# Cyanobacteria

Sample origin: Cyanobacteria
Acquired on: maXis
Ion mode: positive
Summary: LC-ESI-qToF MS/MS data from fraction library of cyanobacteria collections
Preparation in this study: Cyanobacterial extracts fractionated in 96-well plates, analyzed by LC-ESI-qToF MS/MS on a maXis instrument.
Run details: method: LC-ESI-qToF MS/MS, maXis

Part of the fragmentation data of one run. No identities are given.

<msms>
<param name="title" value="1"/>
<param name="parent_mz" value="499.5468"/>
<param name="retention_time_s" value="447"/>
<m_z>105.067 122.102 149.105 157.094 199.095 215.149 226.951 255.210 269.147 287.155 288.171 294.943 310.370 313.142 313.167 350.915 352.049 352.232 356.263 360.364 366.677 367.253 416.888 429.079 431.304 439.280 440.283 441.284 459.348 460.360 461.071 462.837 482.215 482.327 483.938 497.321</m_z>
<abundance>282 243 265 243 288 248 451 333 260 243 248 480 248 260 248 271 243 260 265 305 350 260 333 243 248 643 587 282 999 593 248 305 260 243 316 609</abundance>
</msms>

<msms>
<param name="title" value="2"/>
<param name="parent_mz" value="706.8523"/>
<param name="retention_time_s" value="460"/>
<m_z>122.840 138.030 228.090 229.212 247.096 252.091 253.078 267.160 275.144 285.175 290.211 362.298 362.791 369.246 371.302 371.799 380.298 380.325 391.282 392.178 407.175 464.333 476.390 476.896 477.405 478.216 497.408 515.661 521.130 585.297 619.490 620.492 632.521 633.515 685.407 703.572</m_z>
<abundance>138 122 119 125 130 127 127 210 127 122 127 144 163 141 299 213 125 138 191 138 155 133 133 338 133 149 147 161 149 130 999 199 291 147 122 221</abundance>
</msms>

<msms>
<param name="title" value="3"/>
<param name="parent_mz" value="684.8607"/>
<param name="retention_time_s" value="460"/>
<m_z>95.087 177.094 200.129 221.041 236.146 237.151 244.075 259.058 264.272 270.196 271.122 297.092 301.077 331.155 337.102 341.214 341.239 355.223 365.185 369.204 369.258 420.211 428.334 446.345 447.354 456.363 457.332 474.378 509.566 511.252 559.326 579.300 581.370 587.231 588.228 625.244</m_z>
<abundance>196 177 154 204 619 158 158 169 161 154 154 161 184 146 142 184 169 161 181 188 154 142 165 868 257 231 165 999 181 165 150 169 154 181 154 161</abundance>
</msms>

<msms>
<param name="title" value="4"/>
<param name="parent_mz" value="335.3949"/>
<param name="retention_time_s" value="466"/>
<m_z>102.090 123.036 131.080 166.129 214.921 242.866 258.270 275.887 294.149 319.028 331.944 333.274</m_z>
<abundance>653 525 487 615 474 628 666 487 602 640 487 999</abundance>
</msms>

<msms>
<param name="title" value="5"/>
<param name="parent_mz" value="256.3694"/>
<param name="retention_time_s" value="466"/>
<m_z>100.891 109.101 116.113 144.134 190.093 195.909 211.061 215.178 231.062 254.119</m_z>
<abundance>363 436 318 472 481 999 363 318 336 291</abundance>
</msms>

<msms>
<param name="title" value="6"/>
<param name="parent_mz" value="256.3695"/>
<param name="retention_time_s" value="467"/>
<m_z>72.000 95.089 143.081 158.151 158.925 178.961 179.960 184.979 192.107 207.180 237.020 249.951 254.077</m_z>
<abundance>826 730 768 941 826 999 826 865 673 749 826 807 768</abundance>
</msms>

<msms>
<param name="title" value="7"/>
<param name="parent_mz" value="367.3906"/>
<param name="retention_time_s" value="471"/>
<m_z>116.053 142.159 149.129 155.033 160.971 166.032 169.019 172.120 174.112 191.143 194.117 215.128 220.930 228.956 233.191 247.109 257.051 267.166 283.173 287.125 287.325 289.933 302.169 306.881 314.175 326.198 329.304 352.352 357.811 365.098 365.139</m_z>
<abundance>562 500 512 512 512 749 487 487 562 475 487 462 375 624 550 700 550 500 450 624 649 624 562 587 475 612 450 437 525 637 999</abundance>
</msms>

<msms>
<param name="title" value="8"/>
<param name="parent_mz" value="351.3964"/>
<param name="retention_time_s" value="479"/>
<m_z>109.101 111.009 134.105 148.094 149.093 165.128 167.119 177.123 179.067 179.100 180.107 184.073 190.050 204.070 208.143 209.142 210.054 223.127 225.151 226.155 237.084 237.145 238.150 241.000 249.145 250.149 261.245 263.155 267.163 277.176 280.261 314.274 325.075 333.238 349.181 349.259</m_z>
<abundance>53 60 60 56 343 81 60 54 92 128 77 53 58 58 441 53 52 67 62 55 53 117 70 67 999 304 61 136 85 69 60 85 60 150 93 56</abundance>
</msms>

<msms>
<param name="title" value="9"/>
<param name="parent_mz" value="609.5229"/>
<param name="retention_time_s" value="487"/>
<m_z>160.041 161.017 222.036 254.172 312.116 313.157 335.035 432.224 440.240 448.226 448.268 475.337 477.221 478.222 485.233 486.233 488.212 489.220 493.163 503.240 505.217 516.234 517.224 518.237 521.247 523.309 530.215 532.283 543.242 549.255 550.260 551.258 551.333 559.235 565.959 592.271</m_z>
<abundance>358 306 291 291 321 313 328 298 298 328 410 313 507 335 335 552 485 313 306 582 365 313 351 447 380 328 351 298 321 298 455 388 306 999 373 552</abundance>
</msms>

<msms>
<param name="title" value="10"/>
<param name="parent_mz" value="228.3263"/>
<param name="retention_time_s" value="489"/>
<m_z>105.932 112.119 123.123 128.948 145.929 163.939 165.981 167.917 174.097 186.955 188.864 190.039 193.085 194.102 194.138 208.133 210.220 226.115</m_z>
<abundance>441 470 500 402 852 999 441 480 362 509 382 362 509 431 500 402 803 451</abundance>
</msms>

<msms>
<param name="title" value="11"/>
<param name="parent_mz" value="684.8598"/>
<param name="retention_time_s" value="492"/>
<m_z>90.977 147.101 162.110 182.090 205.055 210.006 223.142 236.148 237.149 252.105 257.148 281.139 307.151 311.273 313.306 339.131 410.254 412.320 412.393 418.237 428.332 429.341 438.785 446.348 447.352 448.349 474.137 474.385 475.387 480.362 484.829 523.479 558.313 591.270 661.277 682.366</m_z>
<abundance>166 166 213 238 198 180 198 786 198 169 151 151 148 151 166 166 151 166 198 184 245 238 159 999 314 267 162 577 155 151 206 231 162 166 159 198</abundance>
</msms>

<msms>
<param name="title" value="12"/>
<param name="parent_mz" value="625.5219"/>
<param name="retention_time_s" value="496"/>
<m_z>133.103 151.071 165.080 176.101 207.101 217.092 227.205 242.075 289.031 313.179 316.994 336.709 349.171 356.174 381.158 412.151 421.229 424.912 451.215 452.211 478.249 487.247 493.258 494.248 496.279 504.210 508.307 521.252 530.344 536.244 538.252 539.262 541.723 565.239 566.264 623.257</m_z>
<abundance>343 351 375 336 406 320 320 359 320 343 328 320 382 336 359 320 531 500 640 515 336 390 382 906 367 445 382 453 336 336 999 484 422 695 687 484</abundance>
</msms>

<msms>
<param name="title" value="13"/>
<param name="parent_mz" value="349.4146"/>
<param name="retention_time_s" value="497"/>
<m_z>107.049 114.021 147.120 165.023 169.061 177.121 180.001 184.014 211.062 219.102 221.082 221.112 223.034 243.137 265.873 270.720 283.914 286.196 289.088 290.931 301.216 303.004 306.206 306.255 309.936 328.103 329.243 346.884 347.253</m_z>
<abundance>918 574 639 721 671 704 574 934 688 999 819 623 671 737 770 688 590 836 868 721 671 819 786 885 671 737 819 737 704</abundance>
</msms>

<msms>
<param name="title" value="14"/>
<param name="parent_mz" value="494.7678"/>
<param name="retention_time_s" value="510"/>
<m_z>125.064 163.069 205.104 207.097 222.093 225.048 226.958 235.129 235.159 242.282 269.099 288.919 289.925 295.090 319.224 327.182 331.218 357.145 365.282 382.289 393.335 405.997 417.142 424.892 425.126 428.159 428.867 430.265 433.097 443.814 447.342 448.294 448.349 471.813 477.140 491.525</m_z>
<abundance>919 870 774 725 741 677 950 999 741 677 628 950 806 613 741 661 564 983 887 709 661 645 564 645 677 709 596 677 677 677 790 677 887 628 854 564</abundance>
</msms>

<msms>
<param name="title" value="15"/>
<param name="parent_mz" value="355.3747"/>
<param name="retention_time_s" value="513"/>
<m_z>101.092 146.115 165.016 167.816 178.097 187.072 192.094 220.929 220.949 220.991 221.083 235.940 249.188 251.073 254.128 267.160 288.917 294.164 294.946 295.193 312.984 321.216 326.185 327.174 330.157 333.183 336.270 336.303 337.103 345.887 352.316 353.270 353.299</m_z>
<abundance>534 643 588 766 643 670 534 561 739 520 492 506 506 602 520 629 985 917 684 479 479 670 739 602 492 725 766 602 492 561 534 999 575</abundance>
</msms>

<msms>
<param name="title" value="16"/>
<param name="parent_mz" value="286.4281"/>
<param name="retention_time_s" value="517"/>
<m_z>90.982 111.116 118.843 145.109 161.095 186.182 188.150 202.934 218.072 220.934 227.054 230.890 231.952 239.104 244.227 245.092 247.923 255.153 268.303 284.259 284.292 284.333</m_z>
<abundance>769 711 692 903 730 960 788 884 711 692 730 806 769 845 672 769 864 999 769 884 769 826</abundance>
</msms>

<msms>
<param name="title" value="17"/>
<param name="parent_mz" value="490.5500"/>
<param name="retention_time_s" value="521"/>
<m_z>123.116 135.119 151.097 177.125 215.140 220.932 221.980 225.127 227.946 235.131 242.294 288.911 349.107 352.969 357.887 380.306 399.355 423.280 425.912 442.192 446.361 447.429 468.804 469.260 476.330 487.126 487.375 488.336</m_z>
<abundance>478 467 380 999 467 282 478 380 619 424 500 435 380 510 445 489 576 651 380 413 554 456 565 532 402 413 500 391</abundance>
</msms>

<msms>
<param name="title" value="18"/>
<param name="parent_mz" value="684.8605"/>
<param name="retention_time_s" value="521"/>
<m_z>130.091 162.110 177.163 236.149 236.196 239.237 240.176 277.954 279.070 285.240 285.337 303.159 325.279 351.844 357.116 384.352 412.383 427.836 428.338 446.348 446.426 447.350 448.349 456.368 474.377 475.384 554.757 590.344 603.479 618.342 634.357 653.357 655.495 664.748 681.369 682.484</m_z>
<abundance>101 99 99 999 84 99 98 86 99 96 96 86 86 94 115 92 127 117 320 610 94 193 174 142 451 135 98 84 105 84 84 86 88 86 129 92</abundance>
</msms>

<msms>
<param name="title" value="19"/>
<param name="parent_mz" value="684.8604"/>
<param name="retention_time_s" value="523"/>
<m_z>144.100 158.964 162.114 177.110 181.083 186.077 216.924 226.947 236.148 237.115 237.150 245.092 254.105 262.767 274.106 298.913 302.945 312.284 326.220 354.957 410.341 421.293 428.336 429.346 446.347 447.344 448.362 456.371 473.343 474.379 475.379 476.313 499.332 501.272 681.371 683.238</m_z>
<abundance>131 148 92 86 92 110 97 128 466 83 139 85 90 94 88 83 95 88 79 88 88 83 142 85 999 317 86 178 81 290 137 94 95 86 81 108</abundance>
</msms>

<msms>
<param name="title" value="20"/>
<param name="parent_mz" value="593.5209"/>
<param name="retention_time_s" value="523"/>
<m_z>101.022 158.963 161.019 164.188 184.890 211.123 288.917 311.054 379.174 424.886 434.246 460.220 487.243 489.285 505.223 506.227 510.784 525.285 533.255 534.253 550.309 561.234 563.273 577.252 578.242 591.343</m_z>
<abundance>459 402 448 402 436 505 539 402 597 448 448 367 516 528 608 654 402 333 999 769 516 471 425 505 551 436</abundance>
</msms>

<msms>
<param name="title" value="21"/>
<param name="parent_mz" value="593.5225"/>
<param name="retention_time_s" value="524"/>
<m_z>136.048 171.090 184.887 202.980 207.103 208.905 226.947 243.022 249.109 276.215 297.247 320.866 336.117 349.140 362.927 365.155 374.870 384.263 397.231 424.681 429.794 436.257 438.288 445.697 461.230 493.260 505.226 513.329 526.276 533.255 534.259 534.300 557.775 578.812 591.343 591.427</m_z>
<abundance>285 290 252 236 215 236 252 252 274 220 193 220 199 242 338 193 236 306 263 403 285 204 215 215 296 226 360 193 301 613 999 210 328 263 580 210</abundance>
</msms>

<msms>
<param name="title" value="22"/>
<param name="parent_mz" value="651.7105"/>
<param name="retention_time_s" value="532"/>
<m_z>110.030 119.085 129.971 185.020 249.153 254.077 269.082 307.189 315.160 339.196 351.176 363.171 372.201 373.268 394.258 395.104 397.319 419.239 443.101 446.346 448.240 449.303 511.532 525.319 546.312 548.361 566.406 581.343 587.428 589.441 607.422 608.436 625.434 626.435 648.432 649.424</m_z>
<abundance>490 625 432 461 452 490 442 471 480 461 490 663 605 490 855 442 461 836 538 769 490 529 442 480 452 490 740 702 509 452 634 644 951 596 567 999</abundance>
</msms>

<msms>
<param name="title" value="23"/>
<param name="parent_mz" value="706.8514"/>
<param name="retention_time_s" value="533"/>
<m_z>57.029 113.056 141.162 184.069 185.941 223.099 236.147 263.170 292.131 295.192 342.271 363.248 369.295 370.309 378.280 391.275 405.319 439.315 442.360 446.345 448.736 451.239 464.329 478.353 500.398 603.498 606.433 619.489 620.494 621.500 627.916 632.520 633.521 634.528 635.448 703.463</m_z>
<abundance>28 33 30 61 30 31 130 34 31 50 28 78 83 33 33 41 31 36 34 44 30 32 30 28 76 38 28 999 571 126 30 299 117 32 45 44</abundance>
</msms>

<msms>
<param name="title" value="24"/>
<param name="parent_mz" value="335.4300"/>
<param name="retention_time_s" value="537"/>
<m_z>132.981 134.022 139.150 149.091 197.054 223.162 258.041 259.863 266.270 275.148 276.223 285.220 285.721 290.039 291.193 293.220 295.194 295.973 296.113 301.202 302.187 308.198 310.175 311.209 313.197 314.214 314.278 331.228 333.212 333.245 333.273</m_z>
<abundance>402 425 460 460 483 483 448 494 528 413 632 574 655 425 471 448 368 402 413 448 505 425 517 471 999 448 574 517 735 436 356</abundance>
</msms>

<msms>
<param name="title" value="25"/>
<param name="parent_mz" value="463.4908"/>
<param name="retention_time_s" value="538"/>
<m_z>60.961 131.083 149.067 171.111 219.093 221.115 228.177 235.128 242.282 256.089 264.179 283.060 284.840 325.190 327.923 335.296 342.307 367.204 385.169 389.798 393.200 400.339 405.247 416.370 421.305 425.227 461.283</m_z>
<abundance>693 677 596 950 628 564 644 596 789 838 693 612 628 660 564 999 628 999 709 854 693 741 725 628 467 693 451</abundance>
</msms>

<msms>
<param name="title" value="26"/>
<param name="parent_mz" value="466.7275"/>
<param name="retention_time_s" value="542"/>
<m_z>48.971 123.118 141.091 170.944 179.113 205.149 240.263 257.089 387.260 412.202 419.249 422.752 425.124 444.165 448.832 464.218 464.347</m_z>
<abundance>835 853 636 636 999 672 835 654 708 871 926 654 762 762 926 527 545</abundance>
</msms>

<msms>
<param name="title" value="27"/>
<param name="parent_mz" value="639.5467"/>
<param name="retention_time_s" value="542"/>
<m_z>164.102 177.951 183.944 202.031 211.062 226.951 263.116 279.093 298.105 309.206 351.255 393.133 403.222 418.170 446.247 455.016 465.232 472.322 480.251 481.080 481.253 482.351 492.224 503.275 504.247 521.253 536.146 537.260 565.245 565.310 566.249 567.249 636.447 637.163 637.333 637.454</m_z>
<abundance>155 165 144 144 151 280 144 147 155 155 158 176 155 162 144 165 302 176 280 151 158 155 151 147 158 190 140 147 999 162 456 237 291 140 144 219</abundance>
</msms>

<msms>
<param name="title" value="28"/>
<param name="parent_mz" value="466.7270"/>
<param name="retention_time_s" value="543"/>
<m_z>92.067 162.972 181.939 215.117 220.095 227.204 242.284 243.941 252.104 274.155 281.175 287.037 291.236 314.842 319.218 325.261 332.954 346.783 375.849 428.372 438.096 449.367 464.310</m_z>
<abundance>812 905 781 734 609 781 999 765 593 843 671 671 687 827 593 843 718 703 625 562 625 734 593</abundance>
</msms>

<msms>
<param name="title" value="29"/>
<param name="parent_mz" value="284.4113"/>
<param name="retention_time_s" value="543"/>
<m_z>99.119 165.067 196.216 197.098 200.115 205.058 268.303</m_z>
<abundance>737 672 622 737 737 721 999</abundance>
</msms>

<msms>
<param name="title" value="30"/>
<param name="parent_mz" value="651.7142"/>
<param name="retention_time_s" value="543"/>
<m_z>65.897 135.114 207.100 211.054 212.067 223.129 237.112 263.125 264.132 279.116 291.201 293.100 293.148 294.136 295.144 309.210 311.146 319.193 323.180 335.143 336.149 343.276 347.744 364.194 379.917 395.215 406.276 419.268 423.237 446.347 480.324 532.342 549.336 629.136 633.361 649.425</m_z>
<abundance>298 304 558 292 329 472 285 366 323 434 564 347 323 366 453 329 310 360 310 999 292 323 335 316 391 285 285 428 502 353 298 416 298 329 298 335</abundance>
</msms>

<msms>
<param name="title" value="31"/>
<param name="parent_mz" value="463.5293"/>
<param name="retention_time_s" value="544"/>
<m_z>111.116 121.099 177.116 187.055 203.105 215.032 217.191 242.284 243.283 288.242 315.008 336.295 348.913 349.817 364.368 368.203 379.170 414.832 420.656 442.803 461.341</m_z>
<abundance>799 832 616 583 616 599 633 666 832 699 583 999 583 616 599 599 666 666 883 799 583</abundance>
</msms>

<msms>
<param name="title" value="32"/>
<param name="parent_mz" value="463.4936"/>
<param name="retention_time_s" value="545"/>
<m_z>128.955 196.038 226.952 242.284 323.037 367.192 368.314 372.819 382.217 417.373 423.304 425.272 425.982</m_z>
<abundance>718 718 577 609 562 703 671 655 640 640 577 999 640</abundance>
</msms>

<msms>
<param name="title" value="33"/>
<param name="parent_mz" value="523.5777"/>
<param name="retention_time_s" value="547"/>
<m_z>107.963 123.113 163.149 186.894 211.096 213.099 217.079 221.111 226.955 241.043 241.136 265.967 270.312 298.902 311.057 313.233 320.894 330.843 340.354 397.293 413.693 419.207 441.141 479.352 489.328 504.350 520.314 520.363 521.300 521.341 521.380 521.452 521.615</m_z>
<abundance>494 421 542 457 554 470 470 650 578 638 482 554 999 518 518 482 578 506 421 482 470 421 530 518 433 470 518 433 506 409 433 506 602</abundance>
</msms>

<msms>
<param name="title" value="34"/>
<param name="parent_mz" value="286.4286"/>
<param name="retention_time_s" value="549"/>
<m_z>72.990 101.056 153.957 158.995 187.158 215.140 216.918 218.080 218.921 220.934 221.153 223.125 230.857 243.875 247.165 249.174 256.120 256.257 257.248 263.038 267.188 268.201 268.290 270.281 284.294</m_z>
<abundance>369 405 450 351 333 396 396 423 378 297 558 351 387 315 405 396 405 405 333 441 378 477 243 387 999</abundance>
</msms>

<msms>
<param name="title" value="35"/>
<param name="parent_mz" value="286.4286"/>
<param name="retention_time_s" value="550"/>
<m_z>147.958 152.057 180.075 204.977 210.822 220.932 221.008 227.876 243.050 248.154 263.884 268.084 268.312 284.298</m_z>
<abundance>666 666 932 666 732 999 666 599 815 682 749 632 599 732</abundance>
</msms>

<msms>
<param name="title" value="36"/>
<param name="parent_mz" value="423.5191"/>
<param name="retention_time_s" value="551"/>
<m_z>123.007 123.111 124.047 159.118 161.135 171.134 174.935 181.102 189.167 211.039 220.928 229.055 276.142 283.166 288.916 290.920 295.195 296.198 341.194 359.214 381.268 411.737 420.186 421.226 421.317</m_z>
<abundance>457 432 691 642 678 567 506 580 543 506 506 592 728 432 370 469 555 444 543 444 493 617 444 999 642</abundance>
</msms>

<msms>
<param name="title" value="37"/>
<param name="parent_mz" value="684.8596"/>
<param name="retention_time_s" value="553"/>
<m_z>144.101 163.109 181.070 236.148 237.153 253.152 267.964 272.192 292.198 301.213 311.933 313.280 353.261 387.139 403.278 412.374 420.146 428.335 429.334 437.198 446.347 447.345 456.364 457.362 474.378 475.383 501.358 546.233 579.382 591.488 599.260 605.227 619.734 639.370 644.548 682.952</m_z>
<abundance>83 102 95 908 79 83 124 118 81 95 83 112 97 102 102 106 97 246 91 83 999 445 296 93 526 382 104 81 97 83 85 87 83 81 81 85</abundance>
</msms>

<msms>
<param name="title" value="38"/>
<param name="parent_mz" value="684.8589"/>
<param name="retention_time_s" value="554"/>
<m_z>99.042 138.028 144.101 149.137 218.143 236.149 237.148 265.154 270.187 316.034 322.130 329.052 341.266 344.225 384.342 415.238 418.314 428.328 446.349 447.352 456.367 457.383 474.379 475.383 483.323 488.363 518.356 523.469 550.301 550.843 618.003 636.426 640.061 641.285 673.439 682.501</m_z>
<abundance>93 105 107 118 100 920 191 120 111 93 95 109 107 98 116 105 114 143 834 232 343 152 999 195 93 100 109 93 95 95 100 95 107 95 132 102</abundance>
</msms>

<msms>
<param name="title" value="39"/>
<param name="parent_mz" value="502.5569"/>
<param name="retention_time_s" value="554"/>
<m_z>125.093 134.978 215.094 227.127 229.144 245.132 252.870 301.217 322.862 412.417 437.244 438.231 447.801 460.800 483.367 484.369 493.256 500.268 500.331 500.515</m_z>
<abundance>454 662 480 999 519 415 519 376 584 467 467 532 597 545 856 623 571 467 480 493</abundance>
</msms>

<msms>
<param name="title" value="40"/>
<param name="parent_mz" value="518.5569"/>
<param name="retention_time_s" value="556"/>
<m_z>135.029 158.958 190.040 190.073 221.067 221.148 222.074 227.016 253.056 261.123 276.083 278.008 281.139 287.133 294.121 313.281 314.847 320.016 334.278 338.676 355.855 385.181 401.970 441.315 443.299 467.281 478.275 484.383 486.333 500.332 501.341 509.793 511.389 515.352 516.224 516.306</m_z>
<abundance>155 119 215 162 271 122 192 139 245 119 999 185 132 149 208 129 139 136 139 129 129 129 126 126 142 149 119 132 136 258 122 122 155 129 139 122</abundance>
</msms>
